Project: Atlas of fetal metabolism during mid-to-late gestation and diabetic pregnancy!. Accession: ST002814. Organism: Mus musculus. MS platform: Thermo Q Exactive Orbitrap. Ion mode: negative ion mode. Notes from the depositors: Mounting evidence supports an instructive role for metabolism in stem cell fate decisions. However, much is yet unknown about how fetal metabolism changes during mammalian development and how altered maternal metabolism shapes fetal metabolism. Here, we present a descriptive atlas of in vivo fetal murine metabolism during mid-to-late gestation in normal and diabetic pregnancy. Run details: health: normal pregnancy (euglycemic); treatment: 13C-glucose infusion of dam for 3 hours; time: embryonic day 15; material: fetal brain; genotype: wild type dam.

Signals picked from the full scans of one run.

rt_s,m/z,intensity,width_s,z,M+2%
26,182.9447,2.7e4,44,-,-
36,166.0643,1.7e4,20,-,-
40,184.9887,3.2e4,31,-,-
40,166.0777,2.8e4,51,-,-
43,182.9300,4.1e4,44,-,-
43,182.9792,3.7e4,61,-,-
47,182.9974,2.6e4,34,-,-
53,106.9420,2.2e4,54,-,-
53,103.9186,1.4e4,41,-,-
53,143.9139,1.3e4,54,-,-
57,166.0601,2.2e4,54,-,-
63,182.9391,3.9e4,27,-,-
63,166.1112,1.6e4,34,-,-
67,166.0457,2.3e4,51,-,-
67,167.0522,2.3e4,24,-,-
70,343.0620,1.5e4,48,-,-
77,166.0288,3.3e4,44,-,-
80,182.8966,1.1e5,105,-,-
80,184.9514,3.2e4,71,-,-
83,882.5245,2.5e5,15,-,-
83,857.5151,2.1e5,14,1,-
83,806.4941,1.5e5,20,-,-
83,865.4990,1.5e5,17,-,-
86,484.9971,2.4e5,26,1,-
86,772.5259,2.4e5,23,1,-
86,722.5106,2.0e5,29,1,-
86,832.5107,1.5e5,17,1,-
86,774.5402,1.5e5,20,-,-
86,485.5735,1.4e5,17,-,-
86,760.4864,1.2e5,20,-,-
86,182.9874,1.1e5,37,-,-
86,637.3039,1.1e5,23,-,-
86,547.4115,1.0e5,17,-,-
86,564.3418,8.1e4,14,-,-
86,367.3568,7.3e4,20,-,-
86,485.1395,7.3e4,23,-,-
86,736.4887,7.2e4,23,-,-
86,742.5365,5.6e4,41,-,-
86,121.5717,4.7e4,14,-,-
86,339.3252,4.5e4,20,-,-
89,864.5360,2.3e5,29,1,-
89,894.5816,1.9e5,32,-,-
89,283.3126,1.8e5,35,-,-
89,121.3208,1.8e5,20,-,-
89,469.2463,1.7e5,17,-,-
89,90.9519,1.0e5,35,-,-
89,896.5956,9.2e4,32,-,-
89,87.8371,8.8e4,23,-,-
89,93.6182,8.2e4,17,-,-
89,421.2248,8.0e4,20,-,-
89,428.2060,7.9e4,11,-,-
89,335.1511,7.6e4,17,-,-
89,313.0774,7.5e4,32,-,-
89,297.2784,7.1e4,29,-,-
89,890.5525,6.7e4,26,-,-
89,776.5441,5.3e4,38,-,-
89,801.5713,5.3e4,41,-,-
89,136.8212,5.2e4,11,-,-
89,87.8360,4.2e4,17,-,-
92,88.0612,2.6e5,35,-,-
92,255.2457,2.5e5,15,-,-
92,255.2802,2.5e5,23,-,-
92,485.4066,2.1e5,20,1,-
92,255.3372,2.0e5,20,-,-
92,368.2611,1.9e5,23,-,-
92,814.5203,1.9e5,32,1,-
92,400.3048,1.5e5,32,-,-
92,91.1757,1.3e5,14,-,-
92,305.2471,1.3e5,23,-,-
92,336.3260,1.3e5,23,-,-
92,329.2485,1.2e5,29,-,-
92,88.1726,1.1e5,23,-,-
92,714.5047,9.6e4,29,1,-
92,838.5215,9.0e4,29,1,-
92,255.2871,8.9e4,20,-,-
92,359.1438,8.7e4,23,-,-
92,555.2707,8.2e4,23,-,-
92,546.9407,8.1e4,17,-,-
92,183.0266,7.6e4,43,-,-
92,70.8158,7.3e4,23,-,-
92,91.2424,6.7e4,29,-,-
92,91.2871,6.6e4,23,-,-
92,251.2002,6.4e4,21,-,-
92,401.3245,5.9e4,21,-,-
92,295.1227,5.8e4,20,-,-
92,806.5873,5.8e4,38,-,-
92,91.0632,5.8e4,26,-,-
92,671.4592,5.5e4,29,-,-
92,307.2635,5.2e4,20,-,-
92,343.2486,4.4e4,20,-,-
92,390.2670,3.9e4,20,-,-
92,184.8929,3.8e4,106,-,-
95,384.3104,2.5e5,23,1,-
95,298.2374,2.3e5,20,-,-
95,280.3839,2.1e5,12,1,-
95,401.2890,2.1e5,26,1,-
95,271.2267,1.8e5,20,-,-
95,310.3105,1.7e5,23,-,-
95,283.1367,1.5e5,20,-,-
95,326.2684,1.5e5,29,-,-
95,280.3928,1.4e5,23,-,-
95,265.1469,1.4e5,20,-,-
95,280.3261,1.4e5,24,-,-
95,283.3190,1.4e5,23,-,-
95,299.2580,1.4e5,20,-,-
95,267.0913,1.3e5,15,-,-
95,280.2341,1.3e5,23,-,-
95,599.3177,1.2e5,27,-,-
95,485.5549,1.1e5,23,-,-
95,280.1966,1.1e5,24,-,-
95,291.1234,1.1e5,24,-,-
95,356.2792,9.6e4,26,-,-
95,311.2217,8.7e4,18,-,-
95,799.5592,8.0e4,21,-,-
95,88.0596,7.4e4,35,-,-
95,84.9463,7.2e4,29,-,-
95,322.2375,7.0e4,18,-,-
95,371.2788,6.4e4,24,-,-
95,239.2003,6.4e4,12,-,-
95,778.5573,6.2e4,32,-,-
95,344.2794,6.1e4,21,-,-
95,197.1532,5.6e4,15,-,-
95,345.1284,5.5e4,17,-,-
95,285.2212,5.5e4,15,-,-
95,804.5734,5.3e4,38,-,-
95,184.9322,5.0e4,87,-,-
95,249.1484,5.0e4,44,-,-
95,509.2862,4.9e4,23,-,-
95,84.9460,4.8e4,12,-,-
95,295.2265,4.8e4,26,-,-
95,307.2744,4.7e4,21,-,-
95,93.7299,4.6e4,20,-,-
95,183.0095,4.2e4,14,-,-
95,85.1704,4.0e4,26,-,-
95,688.4874,3.6e4,17,-,-
98,185.1531,2.6e5,18,-,-
98,239.0586,2.2e5,29,-,-
98,70.0659,1.9e5,24,-,-
98,269.1385,1.8e5,18,-,-
98,340.2475,1.6e5,26,-,-
98,244.1366,1.5e5,9,-,-
98,524.2971,1.1e5,26,-,-
98,412.1875,1.0e5,24,-,-
98,248.0791,1.0e5,32,-,-
98,227.2190,1.0e5,15,-,-
98,276.2323,1.0e5,26,-,-
98,619.2862,9.7e4,21,-,-
98,895.5853,9.2e4,32,-,-
98,270.2066,8.8e4,21,-,-
98,241.1797,8.4e4,12,-,-
98,403.1873,7.8e4,12,-,-
98,341.2790,7.6e4,29,-,-
98,341.2684,7.2e4,20,-,-
98,763.5578,6.9e4,29,-,-
98,225.1847,6.6e4,21,-,-
98,372.2739,6.4e4,24,-,-
98,267.1137,6.1e4,21,-,-
98,277.2163,5.5e4,26,-,-
98,854.5876,5.4e4,35,-,-
98,778.5214,4.3e4,24,-,-
101,227.2899,1.9e5,18,-,-
101,401.1586,1.8e5,18,-,-
101,294.2422,1.8e5,18,-,-
101,385.1641,1.7e5,21,-,-
101,265.1069,1.7e5,21,-,-
101,227.1662,1.6e5,21,-,-
101,255.1916,1.5e5,24,-,-
101,796.5501,1.5e5,35,1,-
101,281.3165,1.3e5,29,-,-
101,255.1833,1.3e5,21,-,-
101,211.1325,1.2e5,18,-,-
101,280.2032,1.1e5,24,-,-
101,253.1437,1.1e5,18,-,-
101,464.3126,1.0e5,24,-,-
101,462.2973,9.6e4,24,-,-
101,183.0293,8.9e4,39,-,-
101,568.2659,8.2e4,18,-,-
101,169.1218,7.6e4,21,-,-
101,213.1482,7.3e4,21,-,-
101,278.3001,7.2e4,24,-,-
101,199.1329,5.3e4,30,-,-
101,281.2108,5.0e4,24,-,-
104,500.2758,2.3e5,24,1,-
104,478.2915,2.2e5,21,1,-
104,155.1061,1.6e5,18,-,-
104,198.1848,1.6e5,18,-,-
104,182.9376,1.1e5,15,-,-
104,308.2220,1.1e5,24,-,-
104,91.1758,1.1e5,27,-,-
104,270.1158,9.7e4,15,-,-
104,280.3057,8.3e4,18,-,-
104,373.2580,5.7e4,21,-,-
104,210.1486,5.2e4,24,-,-
104,323.2687,4.9e4,15,-,-
107,554.3068,2.1e5,21,1,-
107,436.2811,1.9e5,24,-,-
107,580.3228,1.4e5,21,-,-
107,141.0904,1.3e5,17,-,-
107,326.2323,1.2e5,18,-,-
107,604.3229,1.0e5,21,-,-
107,450.2609,5.6e4,12,-,-
107,241.1432,3.6e4,30,-,-
110,343.1897,2.3e5,18,1,-
110,528.2913,2.1e5,17,1,-
110,242.1750,1.5e5,12,-,-
110,409.2340,1.3e5,27,1,-
110,465.1422,1.0e5,18,-,-
110,243.1702,9.1e4,12,-,-
110,285.2056,8.8e4,29,-,-
110,143.0697,7.8e4,39,-,-
110,185.1168,6.7e4,24,-,-
110,540.3279,6.6e4,21,-,-
110,227.1275,5.0e4,27,-,-
110,435.2497,4.5e4,18,-,-
110,99.0435,3.7e4,21,-,-
113,170.1170,2.6e5,21,-,-
113,232.0677,2.1e5,12,-,-
113,313.1181,1.4e5,12,-,-
113,182.9893,1.2e5,45,-,-
113,173.1167,1.2e5,17,-,-
113,345.2054,1.0e5,17,-,-
113,257.1383,6.2e4,18,-,-
113,213.1118,5.2e4,14,-,-
113,184.9868,4.5e4,58,-,-
115,188.0372,2.3e5,9,-,-
115,171.1011,1.3e5,21,-,-
115,229.1544,1.1e5,9,-,-
115,182.9709,9.9e4,410,-,-
115,127.0748,8.2e4,21,-,-
115,145.1218,6.0e4,12,-,-
115,145.0853,5.5e4,12,-,-
115,155.0697,4.3e4,21,-,-
115,361.2005,3.9e4,18,-,-
115,186.0755,2.8e4,31,-,-
118,183.1011,1.6e5,12,-,-
118,157.0853,1.4e5,15,-,-
118,163.0151,1.2e5,9,-,-
118,213.1593,1.1e5,12,-,-
118,218.0479,1.1e5,15,-,-
118,199.0962,8.8e4,27,-,-
118,246.0793,8.4e4,27,-,-
118,185.0803,8.2e4,30,-,-
118,189.1118,7.8e4,18,-,-
118,187.0960,6.1e4,21,-,-
118,169.0855,5.2e4,27,-,-
118,201.1118,4.8e4,40,-,-
118,347.2211,4.7e4,15,-,-
118,227.0912,4.2e4,27,-,-
118,113.0591,4.2e4,30,-,-
118,213.0764,3.9e4,39,-,-
118,152.0700,3.9e4,21,-,-
118,197.0804,3.7e4,15,-,-
118,243.1225,3.5e4,12,-,-
118,182.9512,3.1e4,33,-,-
121,206.0808,2.1e5,9,-,-
121,145.0489,1.4e5,53,-,-
121,200.1277,1.3e5,18,-,-
121,159.0646,1.2e5,19,-,-
121,226.9866,1.1e5,9,-,-
121,227.1387,1.0e5,16,-,-
121,233.1017,9.8e4,9,-,-
121,226.1072,9.2e4,15,-,-
121,243.1589,8.4e4,27,-,-
121,378.2400,7.8e4,12,-,-
121,242.1385,7.5e4,9,-,-
121,216.1227,6.0e4,15,-,-
121,173.0803,6.0e4,12,-,-
121,182.1365,5.3e4,9,-,-
121,283.1174,5.0e4,9,-,-
121,215.0911,4.4e4,37,-,-
121,184.0965,4.0e4,19,-,-
121,235.1207,3.9e4,16,-,-
121,243.0862,3.5e4,18,-,-
121,110.0231,2.7e4,123,-,-
125,184.0599,8.0e4,65,-,-
125,191.1013,8.0e4,22,-,-
125,140.0700,7.8e4,57,-,-
125,156.0649,5.2e4,39,-,-
125,201.0753,4.3e4,46,-,-
125,310.1284,4.0e4,40,-,-
125,249.0868,3.6e4,28,-,-
127,116.9268,7.2e4,28,-,-
127,231.1337,4.4e4,51,-,-
127,166.0284,3.5e4,117,-,-
127,184.9509,3.0e4,28,-,-
127,143.9139,2.8e4,22,-,-
127,242.1022,2.6e4,60,-,-
131,186.1120,1.8e5,51,1,-
131,178.0494,1.2e5,40,-,-
131,118.0493,6.5e4,63,-,-
131,242.0060,5.4e4,16,-,-
131,184.9664,4.9e4,16,-,-
131,126.0003,4.0e4,38,-,-
131,665.2987,3.8e4,16,-,-
131,103.0748,2.7e4,25,-,-
131,214.9867,2.1e4,16,-,-
134,179.0100,1.8e5,22,-,-
134,91.0204,1.6e5,28,-,-
134,183.0267,8.2e4,19,-,-
134,139.0054,3.8e4,89,-,-
134,206.0208,3.4e4,19,-,-
134,200.0374,2.1e4,35,-,-
134,127.0384,1.5e4,70,-,-
137,121.0129,1.8e5,12,-,-
137,149.0260,8.7e4,35,-,-
137,121.0176,3.8e4,35,-,-
137,121.0371,2.8e4,22,-,-
137,188.0334,2.5e4,38,-,-
137,189.0751,2.5e4,66,-,-
137,184.9889,2.3e4,28,-,-
137,252.0358,1.5e4,22,-,-
140,121.0429,2.3e5,16,1,-
140,120.9919,1.8e5,12,-,-
140,121.0233,1.5e5,25,-,-
140,296.0809,1.5e5,35,1,-
140,121.0622,1.3e5,35,-,-
140,121.0324,1.3e5,35,-,-
140,77.0379,5.3e4,32,-,-
140,194.9044,4.9e4,19,-,-
140,116.0701,2.3e4,111,-,-
140,94.9914,2.2e4,86,-,-
140,275.1025,1.9e4,41,-,-
140,206.1383,1.7e4,31,-,-
140,136.9897,1.4e4,86,-,-
143,232.1176,6.6e4,51,-,-
143,361.0444,3.2e4,51,-,-
143,126.0544,2.3e4,83,-,-
143,166.0470,1.8e4,31,-,-
143,466.1856,1.4e4,12,-,-
146,121.0637,1.9e5,22,-,-
146,121.0140,1.9e5,25,1,-
146,121.0316,8.9e4,35,-,-
146,188.9848,8.5e4,16,-,-
146,166.1096,2.2e4,256,-,-
146,727.3695,1.8e4,16,-,-
149,241.0817,2.2e5,32,1,-
149,304.0773,6.5e4,35,-,-
149,411.1868,4.6e4,25,-,-
149,257.0767,4.3e4,29,-,-
149,121.0191,3.7e4,28,-,-
149,125.8987,3.3e4,29,-,-
149,99.0071,3.2e4,73,-,-
149,127.0497,2.8e4,48,-,-
149,174.0215,2.7e4,41,-,-
149,134.8633,2.4e4,32,-,-
149,166.0454,2.1e4,35,-,-
149,279.0555,1.5e4,22,-,-
153,237.0901,1.1e5,60,-,-
153,242.9815,8.7e4,38,-,-
153,130.9295,8.6e4,29,-,-
153,123.9004,8.1e4,35,-,-
153,114.9347,6.5e4,29,-,-
153,105.9343,5.5e4,38,-,-
153,277.0584,4.1e4,29,-,-
153,132.9277,3.9e4,26,-,-
153,116.9327,3.0e4,29,-,-
153,276.0536,2.3e4,32,-,-
153,107.9325,2.2e4,32,-,-
153,125.8975,1.6e4,23,-,-
153,479.2123,1.6e4,22,-,-
156,121.0387,1.6e5,26,-,-
156,146.0265,8.8e4,41,-,-
156,184.9664,6.6e4,102,-,-
156,121.0093,4.9e4,35,-,-
156,182.9289,3.0e4,66,-,-
156,127.0132,1.4e4,89,-,-
159,121.0126,1.2e5,26,-,-
159,144.0107,4.6e4,45,-,-
159,197.0213,3.6e4,32,-,-
159,156.9417,1.3e4,57,-,-
162,121.0416,1.7e5,32,-,-
162,151.0496,1.5e5,26,1,-
162,182.9546,9.6e4,81,-,-
162,210.0063,2.8e4,29,-,-
162,215.0458,2.8e4,89,-,-
162,343.0619,2.5e4,63,-,-
162,217.1069,1.8e4,54,-,-
162,266.0094,1.7e4,101,-,-
162,357.0602,1.4e4,23,-,-
162,174.9531,1.4e4,54,-,-
162,134.9714,1.3e4,45,-,-
165,206.0452,1.3e5,95,-,-
165,188.0549,7.5e4,86,-,-
165,188.9378,5.4e4,67,-,-
165,100.0210,3.9e4,51,-,-
165,187.1071,3.7e4,73,-,-
165,290.0280,3.5e4,79,-,-
165,191.0809,2.7e4,35,-,-
165,199.0167,2.6e4,22,-,-
165,154.9456,2.6e4,70,-,-
165,137.0339,1.9e4,92,-,-
165,411.0879,1.4e4,48,-,-
165,211.0362,1.4e4,32,-,-
169,177.0212,1.4e5,32,-,-
169,122.9659,7.9e4,133,-,-
169,220.9348,3.3e4,121,-,-
169,312.0097,2.9e4,42,-,-
169,140.9765,2.8e4,86,-,-
169,204.9119,2.5e4,79,-,-
169,182.9796,2.2e4,86,-,-
